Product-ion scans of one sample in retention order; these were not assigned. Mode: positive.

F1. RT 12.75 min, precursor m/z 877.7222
major (over 40%): 577.5188	578.5208	604.5383	877.7247
moderate (10 to 40%): 603.5336
minor (up to 10%): 265.2511	575.4996	576.5039	605.5460	606.5533	860.7753

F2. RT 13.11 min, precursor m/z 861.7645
major (over 40%): 861.7691
minor (up to 10%): 59.0622	369.3502	370.3543	561.4702	562.4963	576.5079	589.5200	590.5212	604.5426	667.5187	757.9977	844.6312	844.8093

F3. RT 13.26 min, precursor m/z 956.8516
major (over 40%): 956.8572
moderate (10 to 40%): 657.5757
minor (up to 10%): 100.1127	603.5371	604.5408	605.5498	629.5475	631.5533	631.5714	633.5733	655.5675	656.5759	762.5948	939.8355

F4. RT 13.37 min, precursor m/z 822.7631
major (over 40%): 549.4866	822.7528
moderate (10 to 40%): 523.4712	551.5018	577.5181
minor (up to 10%): 239.2359	313.2754	369.3473	521.4595	522.4585	550.4969	579.5325	605.5475	805.6769

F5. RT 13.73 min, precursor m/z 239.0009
major (over 40%): 116.9679	238.9996
moderate (10 to 40%): 105.0337	117.9719	163.0750	196.0402	197.0409
minor (up to 10%): 59.0529	80.9490	88.9371	118.9753	152.8901	180.9771	195.0370

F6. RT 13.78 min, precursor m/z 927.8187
major (over 40%): 927.8174
moderate (10 to 40%): 604.5370	628.5363
minor (up to 10%): 339.2906	577.4979	603.5332	627.5357	630.5620	656.5653	733.5599	782.5561	842.5131	892.7943	910.7994

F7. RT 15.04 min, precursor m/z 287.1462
major (over 40%): 113.0598	116.9678	287.1505
moderate (10 to 40%): 59.0629	104.9921	106.9665	146.9113	193.0012	194.9986	227.0164	227.0436	270.2133	270.2468	270.2791

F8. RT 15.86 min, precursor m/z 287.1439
major (over 40%): 59.0627	113.0600	116.9675	193.0038	227.0430	252.2023	270.2780
moderate (10 to 40%): 106.9660	146.9114	166.9624	195.0016	227.0202	270.2141	270.2462

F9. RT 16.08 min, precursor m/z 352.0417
major (over 40%): 232.9826	293.0045
moderate (10 to 40%): 146.8731	148.8888	250.9921	311.0134	352.0418
minor (up to 10%): 59.0618	195.0348	232.9236	237.0808	269.0018	292.0218	335.1975

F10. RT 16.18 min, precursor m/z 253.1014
major (over 40%): 59.0629	116.9685	195.0365
minor (up to 10%): 88.9376	114.9527	134.9787	150.9554	152.9892	193.0030

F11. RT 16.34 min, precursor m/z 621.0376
major (over 40%): 427.0125	603.0272	621.0412
moderate (10 to 40%): 217.0181	232.9893	324.9091	445.0182	560.9258	612.8805
minor (up to 10%): 89.0599	133.0851	177.1110	411.0526	561.2007

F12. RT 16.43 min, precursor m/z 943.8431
major (over 40%): 943.8429
minor (up to 10%): 59.0631	926.6090

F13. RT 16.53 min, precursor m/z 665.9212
major (over 40%): 665.9188
moderate (10 to 40%): 630.5383	657.4075
minor (up to 10%): 89.0602	133.0862	177.1106	217.0169	566.5737	605.9073	605.9501	606.0627	606.0852	648.5412	656.9169

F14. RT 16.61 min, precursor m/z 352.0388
major (over 40%): 232.9830	293.0042
moderate (10 to 40%): 146.8731	148.8885	250.9927	311.0148	352.0420
minor (up to 10%): 59.0618	116.9687	195.0345	232.9229	291.9685	292.0182	335.2842

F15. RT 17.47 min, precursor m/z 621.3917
major (over 40%): 621.3937
moderate (10 to 40%): 427.0119	603.0294	612.8780
minor (up to 10%): 89.0606	133.0855	177.1121	217.0202	221.1388	232.9844	324.9066	445.0240	561.2157	604.3713

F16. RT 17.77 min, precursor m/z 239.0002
major (over 40%): 238.9997
moderate (10 to 40%): 116.9672	180.9775	197.0406
minor (up to 10%): 59.0519	80.9480	98.9749	105.0325	117.9714	118.9719	152.8907	163.0723	196.0400	198.9867

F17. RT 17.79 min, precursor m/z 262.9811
major (over 40%): 104.9927	262.9823
moderate (10 to 40%): 82.9985	101.0089	143.0193	143.0550	203.0762	203.1122
minor (up to 10%): 101.9501	161.0652	162.0063	180.9786	195.0361	220.9737

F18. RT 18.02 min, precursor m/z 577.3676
major (over 40%): 577.3669
moderate (10 to 40%): 456.9412	568.8516
minor (up to 10%): 89.0604	133.0849	177.1097	195.0334	199.1288	221.1369	374.9397	396.9145	412.9099	436.9229	560.3395

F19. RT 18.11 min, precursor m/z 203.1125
major (over 40%): 82.9976	101.0091	143.0544
moderate (10 to 40%): 111.0038	119.0211	125.0710	143.0171	161.0663	167.0817	185.0856
minor (up to 10%): 101.9498	102.9675	161.0307	185.0987

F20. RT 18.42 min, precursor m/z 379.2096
major (over 40%): 214.9538	258.9632
moderate (10 to 40%): 232.9642	256.9649	257.0002
minor (up to 10%): 149.0233	154.9318	172.9428	196.9438	216.9501	275.0099	276.9712	318.9512	319.0014

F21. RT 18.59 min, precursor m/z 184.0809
major (over 40%): 82.9985	101.0086	124.0242
moderate (10 to 40%): 111.0045	143.0175	143.0546	161.0655	184.0807
minor (up to 10%): 98.9844	101.9502	119.0180	125.1083	126.0927	142.0316

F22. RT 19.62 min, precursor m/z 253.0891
major (over 40%): 116.9682	195.0360
moderate (10 to 40%): 59.0626	253.0896
minor (up to 10%): 88.9372	114.9525	134.9785	152.9887

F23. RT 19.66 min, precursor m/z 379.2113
major (over 40%): 214.9539
moderate (10 to 40%): 196.9449	232.9622	256.9628	257.0000	258.9651
minor (up to 10%): 149.0233	154.9333	172.9453	257.9659	258.9445	274.9745	279.0966	319.0028

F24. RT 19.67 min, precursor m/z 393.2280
major (over 40%): 149.0237	393.2228
moderate (10 to 40%): 100.1149	113.0619	114.0629	194.9002	195.0322	212.9162	272.9423	272.9579	332.9514	332.9988	374.9369	376.2552

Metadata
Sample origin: Homo sapiens
Strain: Huh-7
Method: positive mode QTOF
Material: cultured liver cells
Study: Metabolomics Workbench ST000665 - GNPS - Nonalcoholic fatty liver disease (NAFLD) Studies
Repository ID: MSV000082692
